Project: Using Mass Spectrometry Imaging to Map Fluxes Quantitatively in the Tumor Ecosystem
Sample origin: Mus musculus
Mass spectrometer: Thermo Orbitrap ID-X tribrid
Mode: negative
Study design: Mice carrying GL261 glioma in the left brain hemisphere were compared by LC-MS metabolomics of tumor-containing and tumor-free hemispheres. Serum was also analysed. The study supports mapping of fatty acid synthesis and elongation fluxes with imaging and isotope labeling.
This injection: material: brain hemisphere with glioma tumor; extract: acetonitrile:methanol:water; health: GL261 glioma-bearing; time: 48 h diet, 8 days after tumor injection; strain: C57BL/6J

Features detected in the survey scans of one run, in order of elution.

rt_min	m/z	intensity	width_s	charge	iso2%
7.40	122.907	6.0e3	11	-	-
7.40	316.955	5.8e3	11	-	-
7.40	156.936	5.6e3	11	-	-
7.40	435.121	5.3e3	9	-	-
7.40	479.081	4.5e3	9	-	-
7.40	259.971	4.0e3	16	-	-
7.40	272.934	3.9e3	22	-	-
7.40	121.029	3.6e3	18	-	-
7.40	366.110	3.6e3	7	-	-
7.40	74.991	3.5e3	11	-	-
7.40	231.099	3.3e3	9	-	-
7.40	194.900	3.3e3	27	-	-
7.40	133.006	3.2e3	16	-	-
7.40	217.989	3.0e3	18	-	-
7.40	80.975	3.0e3	18	-	-
7.40	394.068	2.9e3	7	-	-
7.40	175.946	2.9e3	15	-	-
7.40	148.040	2.6e3	14	-	-
7.40	111.009	2.5e3	35	-	-
7.40	178.884	2.4e3	18	-	-
7.40	96.009	2.4e3	16	-	-
7.40	143.035	2.1e3	18	-	-
7.40	336.888	2.0e3	11	-	-
7.40	245.028	1.9e3	11	-	-
7.40	176.944	1.9e3	15	-	-
7.40	315.958	1.8e3	9	-	-
7.40	237.903	1.7e3	11	-	-
7.40	205.052	1.6e3	13	-	-
7.40	399.041	1.5e3	7	-	-
7.43	234.914	1.9e4	17	-	-
7.43	259.019	1.6e4	7	-	-
7.43	367.105	1.5e4	11	1	-
7.43	560.143	1.4e4	11	-	-
7.43	194.906	1.2e4	9	-	-
7.43	133.010	1.2e4	9	-	-
7.43	395.064	1.2e4	9	-	-
7.43	299.015	1.1e4	15	-	-
7.43	126.905	9.6e3	16	-	-
7.43	166.054	9.1e3	13	-	-
7.43	132.030	8.7e3	19	-	-
7.43	146.046	7.9e3	11	-	-
7.43	261.039	7.9e3	7	-	-
7.43	102.056	6.9e3	16	-	-
7.43	85.030	6.0e3	20	-	-
7.43	75.962	5.8e3	15	-	-
7.43	337.000	4.2e3	11	-	-
7.43	283.030	3.9e3	7	-	-
7.43	74.025	3.7e3	28	-	-
7.43	145.062	3.5e3	24	-	-
7.43	378.981	3.1e3	9	-	-
7.43	259.014	3.0e3	11	-	-
7.43	355.011	2.9e3	11	-	-
7.43	274.873	2.8e3	13	-	-
7.43	133.024	2.8e3	13	-	-
7.43	416.966	2.7e3	11	-	-
7.43	221.012	2.4e3	18	-	-
7.43	342.057	2.4e3	11	-	-
7.43	263.039	2.3e3	13	-	-
7.43	279.567	2.0e3	9	-	-
7.43	87.003	1.9e3	16	-	-
7.43	314.890	1.9e3	36	-	-
7.46	189.051	9.7e3	7	-	-
7.46	149.009	9.2e3	5	-	-
7.46	135.028	6.7e3	11	-	-
7.46	236.988	5.9e3	16	-	-
7.46	314.966	4.6e3	11	-	-
7.46	361.007	4.0e3	11	-	-
7.46	117.928	2.4e3	15	-	-
7.46	358.948	1.6e3	7	-	-
7.49	116.928	3.0e4	7	-	-
7.49	205.035	2.2e4	11	1	-
7.49	134.047	1.4e4	9	1	-
7.49	253.057	1.2e4	11	-	-
7.49	191.020	6.4e3	11	-	-
7.49	154.947	6.1e3	15	-	-
7.49	99.926	5.6e3	13	-	-
7.49	168.990	4.1e3	16	-	-
7.49	276.895	3.8e3	19	-	-
7.49	152.986	2.8e3	11	-	-
7.49	116.035	2.3e3	15	-	-
7.49	235.913	1.8e3	15	-	-
7.49	320.997	1.7e3	7	-	-
7.52	252.925	1.1e4	19	-	-
7.52	312.891	4.5e3	17	-	-
7.52	99.020	3.1e3	22	-	-
7.52	159.965	2.3e3	27	-	-
7.52	467.034	1.9e3	8	-	-
7.52	543.032	1.9e3	11	-	-
7.52	662.992	1.9e3	7	-	-
7.52	142.051	1.7e3	19	-	-
7.55	242.052	8.0e3	9	-	-
7.55	80.965	2.9e3	24	-	-
7.55	130.051	2.6e3	32	-	-
7.55	175.025	2.2e3	32	-	-
7.55	260.125	1.6e3	10	-	-
7.55	482.101	1.6e3	8	-	-
7.55	367.010	1.5e3	12	-	-
7.58	168.991	1.5e4	10	-	-
7.58	147.030	4.4e3	19	-	-
7.58	118.918	4.4e3	11	-	-
7.58	180.952	3.2e3	25	-	-
7.58	330.901	2.7e3	19	-	-
7.58	387.010	2.5e3	10	-	-
7.58	246.968	2.4e3	10	-	-
7.58	101.061	2.3e3	13	-	-
7.58	93.009	2.0e3	22	-	-
7.58	107.934	1.7e3	30	-	-
7.62	194.906	3.2e4	12	-	-
7.62	93.001	2.9e4	21	-	-
7.62	174.957	2.6e4	8	-	-
7.62	221.060	2.3e4	10	-	-
7.62	231.135	2.3e4	10	1	-
7.62	319.044	2.2e4	10	1	-
7.62	193.035	2.0e4	13	1	-
7.62	172.958	1.1e4	13	-	-
7.62	179.019	9.6e3	8	1	-
7.62	266.088	8.5e3	10	-	-
7.62	96.977	7.5e3	26	-	-
7.62	100.986	6.7e3	21	-	-
7.62	92.022	6.4e3	26	-	-
7.62	98.025	5.3e3	26	-	-
7.62	535.038	4.8e3	13	-	-
7.62	149.045	4.1e3	6	-	-
7.62	144.975	4.0e3	21	-	-
7.62	122.907	4.0e3	33	-	-
7.62	105.936	3.8e3	22	-	-
7.62	243.042	2.2e3	10	-	-
7.62	338.989	2.1e3	10	-	-
7.62	274.141	2.1e3	10	-	-
7.62	171.139	2.0e3	21	-	-
7.62	364.065	2.0e3	8	-	-
7.62	324.945	1.7e3	8	-	-
7.62	253.117	1.7e3	12	-	-
7.62	238.911	1.5e3	12	-	-
7.65	221.030	1.9e4	10	-	-
7.65	166.054	1.3e4	19	1	-
7.65	306.077	1.2e4	42	1	-
7.65	587.030	1.1e4	10	1	-
7.65	191.020	1.0e4	10	-	-
7.65	75.962	7.5e3	10	-	-
7.65	685.007	4.3e3	10	-	-
7.65	565.021	3.7e3	8	-	-
7.65	276.980	3.5e3	12	-	-
7.65	319.037	3.2e3	12	-	-
7.65	341.109	3.0e3	10	-	-
7.65	118.951	2.9e3	13	-	-
7.65	131.035	2.6e3	13	-	-
7.65	136.962	2.6e3	13	-	-
7.65	105.019	2.6e3	15	-	-
7.65	140.917	2.1e3	46	-	-
7.65	87.045	2.0e3	21	-	-
7.65	116.959	2.0e3	42	-	-
7.65	129.056	2.0e3	36	-	-
7.65	94.001	1.9e3	23	-	-
7.65	192.911	1.8e3	38	-	-
7.65	663.025	1.7e3	8	-	-
7.65	82.030	1.6e3	81	-	-
7.68	179.020	1.9e4	10	1	-
7.68	112.985	1.6e4	57	-	-
7.68	282.020	1.5e4	10	2	-
7.68	88.040	1.1e4	44	-	-
7.68	99.926	8.9e3	12	-	-
7.68	157.123	6.2e3	28	-	-
7.68	195.906	4.5e3	23	-	-
7.68	118.918	4.3e3	23	-	-
7.68	91.040	3.4e3	45	-	-
7.68	78.967	2.7e3	35	-	-
7.68	116.072	2.7e3	19	-	-
7.68	118.998	2.6e3	10	-	-
7.68	158.944	2.4e3	19	-	-
7.68	481.050	2.3e3	10	-	-
7.68	217.119	1.9e3	10	-	-
7.68	154.965	1.9e3	11	-	-
7.68	155.002	1.8e3	33	-	-
7.68	522.042	1.8e3	8	-	-
7.68	93.035	1.7e3	53	-	-
7.68	171.103	1.5e3	46	-	-
7.71	289.116	5.9e3	11	-	-
7.71	237.125	4.7e3	46	-	-
7.71	99.020	4.0e3	40	-	-
7.71	77.970	2.9e3	8	-	-
7.71	97.041	1.8e3	21	-	-
7.71	105.044	1.7e3	25	-	-
7.71	254.991	1.6e3	10	-	-
7.71	88.004	1.5e3	60	-	-
7.71	579.987	1.5e3	12	-	-
7.74	180.522	2.3e4	8	-	-
7.74	460.028	2.2e4	12	1	-
7.74	725.111	1.3e4	10	-	-
7.74	440.028	1.1e4	12	1	-
7.74	191.020	1.1e4	10	-	-
7.74	482.010	7.6e3	13	1	-
7.74	83.025	6.9e3	8	-	-
7.74	259.013	6.1e3	12	-	-
7.74	282.084	5.6e3	10	-	-
7.74	747.094	5.4e3	8	-	-
7.74	123.902	5.1e3	19	-	-
7.74	85.029	4.7e3	17	-	-
7.74	175.036	4.4e3	10	-	-
7.74	538.015	3.9e3	12	-	-
